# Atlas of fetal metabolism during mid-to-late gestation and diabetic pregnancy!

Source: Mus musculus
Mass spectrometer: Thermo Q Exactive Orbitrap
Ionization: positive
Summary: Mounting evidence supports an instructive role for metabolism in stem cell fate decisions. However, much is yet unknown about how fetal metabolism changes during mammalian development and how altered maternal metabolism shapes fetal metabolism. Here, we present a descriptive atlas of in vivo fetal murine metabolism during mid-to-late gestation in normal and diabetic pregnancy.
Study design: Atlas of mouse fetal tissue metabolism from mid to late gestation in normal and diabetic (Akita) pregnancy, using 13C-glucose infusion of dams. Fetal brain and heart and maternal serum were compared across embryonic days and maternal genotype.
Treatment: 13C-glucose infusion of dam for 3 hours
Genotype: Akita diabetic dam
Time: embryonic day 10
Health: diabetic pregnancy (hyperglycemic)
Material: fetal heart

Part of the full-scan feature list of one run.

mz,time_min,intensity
436.847,10.71,7.3e3
166.015,10.71,6.6e3
299.951,10.71,6.5e3
224.940,10.71,6.3e3
246.021,10.71,6.2e3
473.977,10.71,5.9e3
438.844,10.71,5.8e3
502.004,10.76,5.7e4
224.980,10.76,2.4e4
240.916,10.76,2.0e4
300.975,10.76,1.9e4
318.893,10.76,1.9e4
175.024,10.76,1.8e4
484.977,10.76,1.7e4
220.082,10.76,1.6e4
506.961,10.76,1.6e4
240.958,10.76,1.2e4
310.009,10.76,1.1e4
210.062,10.76,1.1e4
284.044,10.76,1.1e4
221.009,10.76,1.0e4
274.033,10.76,9.3e3
357.925,10.76,8.3e3
250.039,10.76,8.1e3
144.935,10.76,8.0e3
395.875,10.76,7.5e3
382.884,10.76,5.9e3
357.250,10.82,1.9e5
157.170,10.82,6.4e4
179.129,10.82,3.6e4
164.921,10.82,3.4e4
215.017,10.82,1.4e4
264.072,10.82,1.3e4
223.946,10.82,1.2e4
547.973,10.82,1.0e4
297.908,10.82,1.0e4
180.895,10.82,7.1e3
262.144,10.82,6.2e3
262.898,10.88,1.7e4
174.161,10.88,6.6e3
191.140,10.94,3.2e5
133.092,10.94,2.5e4
606.086,10.94,1.7e4
253.045,10.94,1.6e4
213.121,10.94,1.1e4
356.076,10.94,9.6e3
212.072,11.00,1.4e4
116.067,11.00,8.4e3
143.155,11.00,8.1e3
216.160,11.00,6.1e3
298.275,11.00,5.8e3
176.924,11.00,5.7e3
331.148,11.00,4.3e3
119.086,11.00,4.3e3
134.101,11.05,3.3e5
155.080,11.05,1.7e5
177.062,11.05,3.8e4
344.186,11.05,3.7e4
275.038,11.05,2.2e4
196.094,11.05,1.8e4
70.066,11.05,1.8e4
177.087,11.05,1.7e4
253.056,11.05,1.5e4
171.054,11.05,1.5e4
300.892,11.05,1.5e4
354.037,11.05,1.5e4
244.034,11.05,1.3e4
253.098,11.05,1.3e4
297.917,11.05,1.2e4
373.016,11.05,1.1e4
252.064,11.05,1.0e4
275.027,11.05,9.6e3
204.008,11.05,8.5e3
310.048,11.05,8.0e3
275.935,11.05,6.7e3
333.170,11.05,5.9e3
179.991,11.05,4.6e3
231.144,11.05,4.5e3
133.081,11.11,3.2e4
240.926,11.11,2.5e4
262.908,11.11,2.0e4
163.108,11.11,1.9e4
195.060,11.11,1.9e4
133.090,11.11,1.2e4
180.905,11.11,1.2e4
171.138,11.11,1.1e4
116.058,11.11,9.1e3
243.159,11.11,8.7e3
217.054,11.11,8.6e3
235.052,11.11,7.5e3
133.106,11.11,7.3e3
340.885,11.11,6.9e3
198.906,11.11,6.6e3
297.021,11.11,6.4e3
178.987,11.11,5.0e3
215.158,11.11,4.9e3
210.186,11.11,4.5e3
206.140,11.11,4.4e3
142.949,11.17,1.5e5
164.931,11.17,5.0e4
306.094,11.17,4.7e4
133.116,11.17,2.8e4
158.923,11.17,2.3e4
328.076,11.17,2.0e4
133.140,11.17,1.7e4
483.993,11.17,1.5e4
133.076,11.17,1.5e4
212.034,11.17,8.1e3
290.035,11.17,7.3e3
177.958,11.17,7.1e3
140.022,11.17,6.9e3
398.214,11.17,6.2e3
277.968,11.17,6.0e3
128.082,11.17,5.8e3
354.286,11.17,5.8e3
236.900,11.17,5.7e3
432.889,11.17,5.3e3
296.962,11.17,5.3e3
299.950,11.17,5.3e3
341.004,11.17,4.7e3
260.011,11.23,1.6e4
221.018,11.23,1.4e4
256.060,11.23,1.3e4
242.908,11.23,9.0e3
316.962,11.23,8.5e3
183.975,11.23,7.4e3
428.276,11.23,7.2e3
322.966,11.23,7.0e3
303.922,11.23,6.5e3
238.899,11.23,5.7e3
370.234,11.23,5.2e3
377.928,11.23,4.6e3
218.151,11.23,4.4e3
220.926,11.29,3.4e4
161.184,11.29,1.1e4
161.135,11.29,7.0e3
188.140,11.29,6.6e3
302.967,11.29,5.6e3
404.866,11.29,5.5e3
351.938,11.29,5.4e3
195.969,11.29,5.3e3
124.044,11.29,4.7e3
137.071,11.35,1.4e5
183.111,11.35,4.0e4
144.102,11.35,1.8e4
424.103,11.35,1.7e4
306.076,11.35,1.7e4
275.092,11.35,1.6e4
372.217,11.35,1.4e4
205.093,11.35,1.2e4
281.088,11.35,1.2e4
488.096,11.35,1.0e4
380.895,11.35,9.9e3
162.126,11.35,8.9e3
223.091,11.35,7.3e3
236.996,11.35,5.6e3
137.981,11.35,5.1e3
346.983,11.35,5.0e3
216.171,11.35,4.8e3
466.114,11.41,4.0e4
186.945,11.41,1.5e4
202.922,11.41,1.3e4
274.058,11.41,1.0e4
469.124,11.41,9.5e3
161.075,11.41,8.2e3
205.119,11.41,5.8e3
319.899,11.41,5.5e3
78.957,11.41,4.7e3
188.093,11.41,4.5e3
203.007,11.46,7.3e4
128.954,11.46,4.2e4
201.973,11.46,3.0e4
223.955,11.46,2.5e4
243.000,11.46,2.4e4
144.928,11.46,2.3e4
120.973,11.46,2.2e4
162.930,11.46,2.0e4
203.151,11.46,1.5e4
239.933,11.46,1.5e4
222.921,11.46,1.2e4
96.958,11.46,1.1e4
205.005,11.46,1.0e4
280.985,11.46,9.9e3
186.913,11.46,7.9e3
273.961,11.46,6.2e3
92.071,11.46,4.7e3
75.056,11.46,4.7e3
217.951,11.52,3.6e4
168.947,11.52,1.2e4
197.009,11.52,1.0e4
268.067,11.52,1.0e4
375.940,11.52,9.1e3
239.965,11.52,7.1e3
277.096,11.52,5.4e3
285.201,11.52,5.4e3
136.947,11.52,4.9e3
203.956,11.59,1.6e4
136.950,11.59,6.6e3
598.070,11.64,1.9e5
251.161,11.64,8.5e4
212.091,11.64,7.3e4
603.026,11.64,5.9e4
405.010,11.64,4.2e4
601.080,11.64,1.9e4
604.090,11.64,1.8e4
625.009,11.64,1.7e4
422.037,11.64,1.5e4
255.098,11.64,1.4e4
581.044,11.64,1.2e4
257.181,11.64,1.0e4
209.070,11.64,1.0e4
160.109,11.64,8.5e3
215.164,11.64,5.3e3
261.122,11.70,1.7e4
246.923,11.70,6.4e3
142.052,11.70,5.8e3
320.970,11.70,5.3e3
195.975,11.70,4.3e3
297.962,11.76,1.6e4
302.918,11.76,9.7e3
400.889,11.76,9.5e3
396.917,11.76,9.2e3
313.984,11.76,8.8e3
143.049,11.76,7.8e3
402.877,11.76,7.2e3
324.900,11.76,6.7e3
274.995,11.76,5.4e3
116.003,11.76,5.2e3
250.995,11.76,5.0e3
391.962,11.82,1.2e4
504.325,11.82,1.2e4
212.020,11.82,8.2e3
244.934,11.82,7.1e3
295.974,11.82,6.2e3
246.182,11.88,2.0e5
74.097,11.88,1.1e5
212.060,11.88,1.7e4
452.098,11.88,8.4e3
102.129,11.88,6.0e3
405.200,11.88,5.0e3
325.161,11.94,1.1e5
84.081,11.94,5.1e4
347.143,11.94,2.3e4
487.215,11.94,1.7e4
311.036,11.94,1.7e4
524.000,11.94,1.1e4
258.157,11.94,1.1e4
367.032,11.94,8.7e3
220.183,11.94,8.6e3
164.092,11.94,7.5e3
99.056,11.94,7.4e3
184.182,11.94,6.3e3
259.149,11.94,6.2e3
288.196,11.94,5.8e3
318.939,11.94,5.7e3
216.160,11.94,5.2e3
147.161,11.99,2.1e5
267.114,11.99,7.6e4
147.137,11.99,7.5e4
320.219,11.99,6.4e4
267.072,11.99,6.0e4
289.054,11.99,4.8e4
212.178,11.99,4.2e4
266.080,11.99,3.2e4
204.135,11.99,2.6e4
139.123,11.99,2.6e4
289.042,11.99,2.2e4
225.053,11.99,2.2e4
212.082,11.99,2.0e4
228.120,11.99,1.6e4
283.037,11.99,1.5e4
113.108,11.99,1.3e4
427.042,11.99,1.3e4
244.098,11.99,1.2e4
211.073,11.99,1.2e4
380.171,11.99,1.2e4
169.154,11.99,1.1e4
252.138,11.99,1.1e4
130.126,11.99,1.0e4
169.072,11.99,1.0e4
117.071,11.99,9.6e3
385.030,11.99,9.4e3
284.077,11.99,8.4e3
172.170,11.99,7.9e3
167.155,11.99,7.6e3
387.031,11.99,7.5e3
128.108,11.99,7.5e3
115.076,11.99,6.4e3
100.025,11.99,5.4e3
191.077,12.05,3.0e5
147.119,12.05,1.9e5
315.201,12.05,1.7e5
147.108,12.05,1.4e5
185.069,12.05,1.1e5
337.183,12.05,9.1e4
147.105,12.05,7.7e4
129.103,12.05,7.4e4
331.166,12.05,6.6e4
147.125,12.05,5.9e4
212.106,12.05,5.1e4
147.123,12.05,4.7e4
477.272,12.05,4.3e4
461.294,12.05,4.3e4
213.095,12.05,4.1e4
147.091,12.05,3.8e4
317.219,12.05,3.0e4
340.191,12.05,2.9e4
435.160,12.05,2.8e4
483.277,12.05,2.6e4
212.116,12.05,2.0e4
447.035,12.05,2.0e4
225.091,12.05,1.7e4
429.143,12.05,1.6e4
413.179,12.05,1.5e4
402.166,12.05,1.4e4
148.136,12.05,1.4e4
449.024,12.05,1.3e4
253.134,12.05,1.3e4
377.163,12.05,1.3e4
505.258,12.05,1.3e4
335.188,12.05,1.1e4
474.174,12.05,9.3e3
114.056,12.05,7.2e3
174.149,12.05,6.4e3
148.110,12.11,2.0e5
191.103,12.11,1.7e5
315.189,12.11,1.3e5
226.087,12.11,7.4e4
210.109,12.11,7.3e4
359.165,12.11,5.1e4
337.171,12.11,4.8e4
413.165,12.11,4.7e4
174.124,12.11,4.5e4
212.131,12.11,4.2e4
369.057,12.11,3.9e4
207.051,12.11,3.3e4
475.171,12.11,3.2e4
212.104,12.11,3.1e4
353.148,12.11,2.7e4
363.047,12.11,2.6e4
345.050,12.11,2.0e4
435.148,12.11,1.9e4
431.013,12.11,1.9e4
285.070,12.11,1.9e4
112.076,12.11,1.8e4
469.017,12.11,1.8e4
212.118,12.11,1.8e4
423.185,12.11,1.4e4
291.080,12.11,1.2e4
189.082,12.11,1.2e4
595.129,12.11,1.2e4
152.129,12.11,1.1e4
365.208,12.11,1.1e4
187.067,12.11,1.1e4
332.186,12.11,9.6e3
169.087,12.11,9.3e3
169.036,12.11,9.1e3
74.024,12.11,8.8e3
215.103,12.11,8.4e3
307.052,12.11,8.4e3
221.075,12.11,8.1e3
146.118,12.11,7.9e3
399.158,12.11,7.9e3
579.144,12.11,7.8e3
399.146,12.11,7.8e3
384.222,12.11,7.7e3
305.028,12.11,7.1e3
243.138,12.11,7.0e3
101.108,12.11,6.6e3
225.197,12.11,6.1e3
473.031,12.11,6.1e3
136.076,12.11,5.9e3
157.087,12.11,5.9e3
79.024,12.11,5.5e3
147.067,12.16,2.0e5
147.094,12.16,1.7e5
251.136,12.16,8.5e4
147.089,12.16,7.9e4
147.121,12.16,6.8e4
147.126,12.16,6.4e4
147.100,12.16,6.0e4
173.110,12.16,5.0e4
147.104,12.16,4.2e4
315.159,12.16,3.5e4
347.075,12.16,3.3e4
212.055,12.16,2.3e4
499.254,12.16,1.7e4
273.069,12.16,1.7e4
555.137,12.16,1.5e4
324.064,12.16,1.4e4
351.046,12.16,1.2e4
195.092,12.16,1.2e4
268.117,12.16,1.2e4
130.047,12.16,1.1e4
130.050,12.16,1.1e4
581.253,12.16,1.1e4
128.071,12.16,1.0e4
329.065,12.16,1.0e4
82.015,12.16,1.0e4
111.092,12.16,9.9e3
